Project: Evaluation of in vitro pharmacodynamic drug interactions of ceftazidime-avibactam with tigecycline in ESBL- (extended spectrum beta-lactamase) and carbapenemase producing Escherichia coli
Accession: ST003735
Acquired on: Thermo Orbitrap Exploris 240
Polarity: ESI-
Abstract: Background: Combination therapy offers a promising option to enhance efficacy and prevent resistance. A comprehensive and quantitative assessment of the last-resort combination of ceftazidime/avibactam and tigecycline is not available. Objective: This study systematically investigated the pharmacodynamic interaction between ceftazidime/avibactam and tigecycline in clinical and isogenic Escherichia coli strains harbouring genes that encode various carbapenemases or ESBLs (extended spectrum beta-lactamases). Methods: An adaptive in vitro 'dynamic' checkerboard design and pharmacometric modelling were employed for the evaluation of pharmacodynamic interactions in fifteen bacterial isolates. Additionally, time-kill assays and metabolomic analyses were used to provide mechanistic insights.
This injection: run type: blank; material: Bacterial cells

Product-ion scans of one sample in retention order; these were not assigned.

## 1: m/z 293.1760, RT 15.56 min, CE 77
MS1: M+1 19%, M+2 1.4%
{"mz_array": [88.9247, 220.1472, 221.1554, 236.1055, 274.8801], "intensity_array": [11.01, 52.54, 100.00, 49.71, 16.36]}

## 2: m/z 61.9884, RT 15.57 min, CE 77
{"mz_array": [45.9935, 61.9885], "intensity_array": [6.39, 100.00]}

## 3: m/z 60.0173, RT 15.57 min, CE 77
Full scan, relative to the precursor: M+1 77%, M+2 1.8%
{"mz_array": [60.0173], "intensity_array": [100.00]}

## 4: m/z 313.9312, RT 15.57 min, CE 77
{"mz_array": [61.9885, 71.0809, 234.8457, 259.8042], "intensity_array": [100.00, 10.28, 10.53, 14.18]}

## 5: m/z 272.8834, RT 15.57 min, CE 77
{"mz_array": [66.8463, 99.9262, 116.9287, 158.6336, 272.8833], "intensity_array": [6.60, 31.76, 100.00, 8.59, 11.43]}

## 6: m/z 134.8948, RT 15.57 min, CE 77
{"mz_array": [93.9276, 99.9265, 134.8949], "intensity_array": [4.41, 8.36, 100.00]}

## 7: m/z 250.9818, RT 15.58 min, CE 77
{"mz_array": [63.8420, 96.3242, 108.6478], "intensity_array": [88.62, 100.00, 79.74]}

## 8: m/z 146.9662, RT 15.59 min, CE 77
{"mz_array": [45.9936, 61.9885], "intensity_array": [3.41, 100.00]}

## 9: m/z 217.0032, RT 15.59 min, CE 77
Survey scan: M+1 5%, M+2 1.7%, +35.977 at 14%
{"mz_array": [52.6548, 56.1912, 59.0139, 62.8545, 67.4039, 74.7302, 131.2289, 137.4655, 173.2622, 174.9928, 217.0032], "intensity_array": [3.84, 3.89, 100.00, 3.91, 3.77, 4.18, 5.08, 3.93, 4.51, 29.79, 5.42]}

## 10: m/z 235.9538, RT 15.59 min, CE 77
{"mz_array": [59.0141, 79.7527, 103.6534, 126.2394, 134.8655], "intensity_array": [100.00, 55.27, 53.56, 57.23, 51.12]}

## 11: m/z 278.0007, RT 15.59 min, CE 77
{"mz_array": [65.7060, 67.7622, 90.1774, 94.1812, 151.8432, 211.8822], "intensity_array": [98.73, 92.29, 94.38, 91.65, 94.78, 100.00]}

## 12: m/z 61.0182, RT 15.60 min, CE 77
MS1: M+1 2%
{"mz_array": [60.9934, 61.0182], "intensity_array": [0.52, 100.00]}

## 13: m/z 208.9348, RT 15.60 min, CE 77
{"mz_array": [66.6074, 67.2844, 101.5598, 159.7054, 166.4150, 196.4063], "intensity_array": [84.38, 74.95, 100.00, 90.77, 85.60, 93.02]}

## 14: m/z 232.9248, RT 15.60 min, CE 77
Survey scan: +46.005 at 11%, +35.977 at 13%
{"mz_array": [154.9483, 214.9150, 232.9244], "intensity_array": [26.56, 100.00, 39.23]}

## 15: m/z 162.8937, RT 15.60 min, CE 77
{"mz_array": [42.9524, 43.3190, 67.6835, 152.6212, 162.8936], "intensity_array": [17.98, 15.52, 19.98, 18.57, 100.00]}

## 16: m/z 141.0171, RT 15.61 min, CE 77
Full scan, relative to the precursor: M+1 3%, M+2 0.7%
{"mz_array": [59.0139], "intensity_array": [100.00]}

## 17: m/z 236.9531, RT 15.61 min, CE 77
{"mz_array": [76.9700, 99.9262, 116.9288, 218.8613], "intensity_array": [6.04, 25.46, 100.00, 8.42]}

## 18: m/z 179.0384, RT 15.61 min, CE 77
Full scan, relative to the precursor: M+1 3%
{"mz_array": [59.0051, 92.3534, 97.0684, 152.2590, 170.7948], "intensity_array": [97.85, 96.48, 100.00, 93.21, 92.19]}

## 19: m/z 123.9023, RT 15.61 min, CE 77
{"mz_array": [54.8991, 72.9265, 123.9023], "intensity_array": [8.45, 8.41, 100.00]}

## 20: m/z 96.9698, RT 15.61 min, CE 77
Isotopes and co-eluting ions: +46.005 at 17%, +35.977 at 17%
{"mz_array": [78.9595, 78.9646, 79.9580], "intensity_array": [100.00, 19.17, 17.09]}

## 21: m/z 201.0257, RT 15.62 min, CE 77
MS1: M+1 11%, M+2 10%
{"mz_array": [59.0140, 84.4969, 181.4071, 189.5200], "intensity_array": [100.00, 4.92, 4.44, 4.56]}

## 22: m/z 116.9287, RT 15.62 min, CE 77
{"mz_array": [57.0380, 73.0297, 99.9260, 116.9288], "intensity_array": [2.43, 9.65, 33.40, 100.00]}

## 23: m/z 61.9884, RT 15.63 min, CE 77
{"mz_array": [45.9935, 61.9885], "intensity_array": [6.63, 100.00]}

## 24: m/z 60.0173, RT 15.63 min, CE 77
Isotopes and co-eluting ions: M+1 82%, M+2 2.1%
{"mz_array": [60.0173], "intensity_array": [100.00]}

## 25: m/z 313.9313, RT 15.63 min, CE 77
{"mz_array": [61.9885, 255.7690], "intensity_array": [100.00, 11.26]}

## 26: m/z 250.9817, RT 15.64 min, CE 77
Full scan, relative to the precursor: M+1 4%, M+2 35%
{"mz_array": [54.8657, 79.7340, 150.9694, 196.9129, 206.7379], "intensity_array": [83.35, 87.60, 94.73, 86.91, 100.00]}

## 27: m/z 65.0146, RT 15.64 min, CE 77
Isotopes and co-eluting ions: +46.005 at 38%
{"mz_array": [42.7987, 65.0146], "intensity_array": [5.20, 100.00]}

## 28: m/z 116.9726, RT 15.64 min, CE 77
{"mz_array": [57.0198, 66.0872, 73.0297, 79.9324, 99.9260], "intensity_array": [6.06, 6.15, 22.44, 6.20, 100.00]}

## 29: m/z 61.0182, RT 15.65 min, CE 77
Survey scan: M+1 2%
{"mz_array": [60.9934, 61.0182], "intensity_array": [0.65, 100.00]}

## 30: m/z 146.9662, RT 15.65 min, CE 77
{"mz_array": [40.9810, 45.9936, 61.9884], "intensity_array": [2.01, 6.26, 100.00]}

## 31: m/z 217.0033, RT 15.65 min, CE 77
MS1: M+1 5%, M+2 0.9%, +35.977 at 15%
{"mz_array": [58.0135, 59.0139, 174.9925, 217.0025], "intensity_array": [3.93, 100.00, 23.61, 7.47]}

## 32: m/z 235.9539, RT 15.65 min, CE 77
{"mz_array": [50.1265, 59.0140, 65.2363, 77.7960, 130.2537, 130.7297], "intensity_array": [40.01, 100.00, 41.33, 42.80, 34.11, 38.89]}

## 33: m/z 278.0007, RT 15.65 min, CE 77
{"mz_array": [63.6044, 66.5814, 95.3876, 239.1188, 248.5598], "intensity_array": [87.07, 100.00, 99.11, 92.06, 94.67]}

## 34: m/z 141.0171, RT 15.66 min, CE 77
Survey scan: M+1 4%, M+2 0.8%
{"mz_array": [59.0139], "intensity_array": [100.00]}

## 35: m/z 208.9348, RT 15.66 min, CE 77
{"mz_array": [48.9652, 62.8244, 84.4095, 88.6737, 95.0307, 97.1063, 130.2800, 151.5589], "intensity_array": [84.33, 79.10, 81.25, 96.34, 100.00, 86.57, 83.84, 82.57]}

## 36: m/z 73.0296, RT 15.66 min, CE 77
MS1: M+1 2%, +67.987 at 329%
{"mz_array": [59.2526, 73.0296], "intensity_array": [6.08, 100.00]}

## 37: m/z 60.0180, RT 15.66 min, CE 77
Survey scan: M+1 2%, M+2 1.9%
{"mz_array": [60.0173], "intensity_array": [100.00]}

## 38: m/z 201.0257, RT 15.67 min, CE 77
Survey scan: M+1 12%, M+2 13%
{"mz_array": [50.5299, 54.3730, 59.0139, 71.1170, 83.5348, 84.5355, 89.5327], "intensity_array": [4.85, 4.00, 100.00, 4.62, 3.93, 4.50, 4.41]}

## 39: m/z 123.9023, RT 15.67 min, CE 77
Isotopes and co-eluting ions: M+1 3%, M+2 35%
{"mz_array": [49.9103, 95.0116, 99.0970, 123.9023], "intensity_array": [9.23, 9.17, 9.94, 100.00]}

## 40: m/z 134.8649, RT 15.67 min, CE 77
{"mz_array": [43.9381, 99.9262, 134.8659], "intensity_array": [9.03, 25.79, 100.00]}

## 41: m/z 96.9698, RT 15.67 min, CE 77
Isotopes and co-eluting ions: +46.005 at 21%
{"mz_array": [47.9019, 78.9594, 88.0721, 94.9735, 96.9690], "intensity_array": [13.62, 100.00, 13.16, 15.95, 11.90]}

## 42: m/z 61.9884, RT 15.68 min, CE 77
{"mz_array": [45.9935, 61.9885], "intensity_array": [6.62, 100.00]}

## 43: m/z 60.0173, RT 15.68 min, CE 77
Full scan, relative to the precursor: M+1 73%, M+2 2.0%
{"mz_array": [60.0173], "intensity_array": [100.00]}

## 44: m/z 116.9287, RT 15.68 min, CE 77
{"mz_array": [73.0295, 77.8955, 99.9259, 116.9287], "intensity_array": [9.92, 2.31, 33.86, 100.00]}

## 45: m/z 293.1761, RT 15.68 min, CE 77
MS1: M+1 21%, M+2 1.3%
{"mz_array": [71.0146, 86.0106, 220.1475, 221.1542, 236.1061, 274.8810], "intensity_array": [10.01, 9.78, 44.14, 100.00, 58.94, 15.97]}

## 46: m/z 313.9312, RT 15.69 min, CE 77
{"mz_array": [61.9884, 116.7654], "intensity_array": [100.00, 12.89]}

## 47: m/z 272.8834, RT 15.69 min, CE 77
{"mz_array": [79.7807, 84.4932, 99.9260, 116.9288, 178.5381, 201.4507, 260.4321, 265.1480], "intensity_array": [7.46, 7.79, 32.10, 100.00, 6.43, 6.62, 8.04, 6.66]}

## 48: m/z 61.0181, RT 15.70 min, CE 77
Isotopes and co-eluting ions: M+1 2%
{"mz_array": [61.0182], "intensity_array": [100.00]}

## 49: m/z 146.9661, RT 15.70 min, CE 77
{"mz_array": [45.9935, 61.9885], "intensity_array": [3.30, 100.00]}

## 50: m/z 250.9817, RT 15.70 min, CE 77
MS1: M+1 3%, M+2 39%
{"mz_array": [54.8970, 89.8620, 114.1059, 120.8593, 144.1776, 150.1637], "intensity_array": [90.77, 94.78, 80.57, 91.80, 100.00, 86.33]}

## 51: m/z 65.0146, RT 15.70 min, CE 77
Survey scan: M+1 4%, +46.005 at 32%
{"mz_array": [43.9846, 65.0146], "intensity_array": [5.47, 100.00]}

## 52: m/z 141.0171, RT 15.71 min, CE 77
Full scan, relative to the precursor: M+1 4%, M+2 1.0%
{"mz_array": [59.0139], "intensity_array": [100.00]}

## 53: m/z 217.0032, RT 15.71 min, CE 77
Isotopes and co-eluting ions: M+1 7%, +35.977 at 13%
{"mz_array": [55.8917, 59.0139, 174.9928, 217.0038], "intensity_array": [3.32, 100.00, 33.47, 9.28]}

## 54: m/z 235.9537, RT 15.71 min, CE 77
{"mz_array": [51.6795, 53.4877, 59.0139, 76.3760, 135.5847, 138.5898, 203.4175], "intensity_array": [56.59, 55.71, 100.00, 49.71, 51.12, 47.22, 49.73]}

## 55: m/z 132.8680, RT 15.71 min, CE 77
{"mz_array": [71.0140, 72.9935, 115.0040, 132.8682], "intensity_array": [58.89, 10.72, 100.00, 83.94]}

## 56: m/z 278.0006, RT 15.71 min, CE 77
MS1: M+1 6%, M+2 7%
{"mz_array": [55.1001, 163.1055], "intensity_array": [97.95, 100.00]}

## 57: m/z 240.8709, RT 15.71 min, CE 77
{"mz_array": [59.0058, 60.6848, 71.2459, 140.2175, 222.8611, 240.8704], "intensity_array": [19.30, 19.79, 24.96, 21.42, 37.50, 100.00]}

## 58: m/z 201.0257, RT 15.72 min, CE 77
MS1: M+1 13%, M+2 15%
{"mz_array": [46.9349, 59.0139, 152.0368, 157.0356, 201.0269], "intensity_array": [4.10, 100.00, 3.94, 6.18, 4.44]}

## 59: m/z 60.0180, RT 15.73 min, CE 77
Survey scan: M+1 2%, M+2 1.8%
{"mz_array": [60.0173], "intensity_array": [100.00]}

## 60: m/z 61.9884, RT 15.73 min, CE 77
{"mz_array": [45.9935, 61.9885], "intensity_array": [6.51, 100.00]}

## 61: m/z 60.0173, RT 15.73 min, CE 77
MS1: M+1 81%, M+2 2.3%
{"mz_array": [60.0173], "intensity_array": [100.00]}

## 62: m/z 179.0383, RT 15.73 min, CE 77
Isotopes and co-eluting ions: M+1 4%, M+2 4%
{"mz_array": [43.5653, 43.5909, 78.0427, 139.9384, 161.1540], "intensity_array": [83.94, 95.07, 80.47, 85.30, 100.00]}

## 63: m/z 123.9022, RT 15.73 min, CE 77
{"mz_array": [47.5410, 50.4398, 50.5091, 57.7528, 80.9316, 81.5673, 88.0266, 94.6666, 119.8185, 123.9023], "intensity_array": [8.35, 8.78, 9.88, 9.14, 9.29, 8.24, 8.17, 9.16, 8.87, 100.00]}

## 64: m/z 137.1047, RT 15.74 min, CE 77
{"mz_array": [94.9807, 137.1043], "intensity_array": [38.44, 100.00]}

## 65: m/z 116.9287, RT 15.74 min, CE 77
{"mz_array": [67.0382, 73.0298, 95.0404, 99.9260, 116.9287], "intensity_array": [1.87, 8.83, 1.93, 27.54, 100.00]}

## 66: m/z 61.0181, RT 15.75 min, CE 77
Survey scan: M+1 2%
{"mz_array": [60.9932, 61.0182], "intensity_array": [0.65, 100.00]}

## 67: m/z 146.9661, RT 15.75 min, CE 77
{"mz_array": [45.9935, 61.9885], "intensity_array": [3.21, 100.00]}

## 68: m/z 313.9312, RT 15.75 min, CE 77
{"mz_array": [61.9885, 72.8294, 84.8012, 110.4782], "intensity_array": [100.00, 11.54, 13.53, 12.67]}

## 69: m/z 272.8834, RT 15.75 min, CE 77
{"mz_array": [99.9261, 116.9288, 167.2032, 272.8839], "intensity_array": [33.01, 100.00, 8.98, 9.84]}

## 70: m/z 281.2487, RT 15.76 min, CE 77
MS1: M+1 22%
{"mz_array": [78.5751, 281.2499], "intensity_array": [11.82, 100.00]}

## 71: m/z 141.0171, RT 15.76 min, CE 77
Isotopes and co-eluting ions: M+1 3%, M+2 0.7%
{"mz_array": [59.0139], "intensity_array": [100.00]}

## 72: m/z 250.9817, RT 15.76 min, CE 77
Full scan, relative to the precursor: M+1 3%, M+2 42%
{"mz_array": [76.1334, 78.0014, 79.9075, 138.2027, 174.9578], "intensity_array": [94.34, 90.43, 88.48, 84.23, 100.00]}

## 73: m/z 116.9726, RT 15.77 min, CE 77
{"mz_array": [73.0296, 90.0732, 99.9260], "intensity_array": [21.39, 8.77, 100.00]}

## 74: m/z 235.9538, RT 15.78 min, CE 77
{"mz_array": [59.0140, 64.4020, 96.5454, 139.5068], "intensity_array": [100.00, 56.05, 60.55, 66.89]}
